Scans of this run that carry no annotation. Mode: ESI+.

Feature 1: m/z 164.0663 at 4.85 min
>10% at m/z 82.014	100.024	115.087	118.035	123.040.
<10% at m/z 105.033	121.958	123.955	131.002	141.051	149.012.

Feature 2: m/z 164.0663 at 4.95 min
>10% at m/z 82.014	100.024	115.087	118.035	123.040.
<10% at m/z 105.033	121.958	123.955	131.001	141.051	149.012.

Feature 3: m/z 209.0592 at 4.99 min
>10% at m/z 84.960	102.970	123.023	125.986	135.023	143.997	153.034	173.039	209.060.
<10% at m/z 120.981	125.954	133.007	147.023	161.039	167.012	191.049.

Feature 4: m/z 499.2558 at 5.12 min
>10% at m/z 269.106	287.116	305.127.
<10% at m/z 310.132	328.141.

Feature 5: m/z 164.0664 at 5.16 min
>10% at m/z 82.014	100.024	115.087	118.035	123.040.
<10% at m/z 105.034	121.958	123.955	131.002	141.051	149.012.

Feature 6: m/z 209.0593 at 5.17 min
>10% at m/z 84.960	102.970	123.023	125.986	135.023	143.997	153.034	173.039	209.060.
<10% at m/z 117.959	120.981	125.954	133.007	161.039	191.049.

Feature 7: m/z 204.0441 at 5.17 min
>10% at m/z 121.958	145.008	163.018	181.029.
<10% at m/z 133.007	139.969	139.980	151.018	162.031	186.034	192.116	204.044.

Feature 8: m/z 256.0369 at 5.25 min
>10% at m/z 113.071	171.021	187.016	189.032	191.043	205.027	215.011	233.021.
<10% at m/z 74.060	123.036	209.054	210.056	212.048	214.973	232.983.

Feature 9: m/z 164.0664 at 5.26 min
>10% at m/z 82.014	100.024	115.087	118.035	123.040	149.012.
<10% at m/z 105.033	121.958	123.955	131.001	132.049	141.051.

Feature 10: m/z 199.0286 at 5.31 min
>10% at m/z 74.096	97.008	106.992	115.964	125.002	133.975	158.003	176.013.
<10% at m/z 74.931	100.076	128.951	130.007	135.945	146.961	148.019	158.153	158.961.

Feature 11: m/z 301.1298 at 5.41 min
>10% at m/z 113.071	187.016	188.024	240.232	301.131.
<10% at m/z 71.948	77.931	83.086	114.079	123.126	202.003	219.174	243.135.

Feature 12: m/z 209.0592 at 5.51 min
>10% at m/z 84.960	102.970	125.986	135.023	143.997	153.034	173.039	209.060.
<10% at m/z 117.959	120.981	123.023	125.954	133.008	161.039	167.013	191.049.

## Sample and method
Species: Ceratotherium simum
Acquired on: Q Exactive
Method: LC-MS/MS, Q Exactive, DDA
Material: feces
Extract: 50% methanol
Title: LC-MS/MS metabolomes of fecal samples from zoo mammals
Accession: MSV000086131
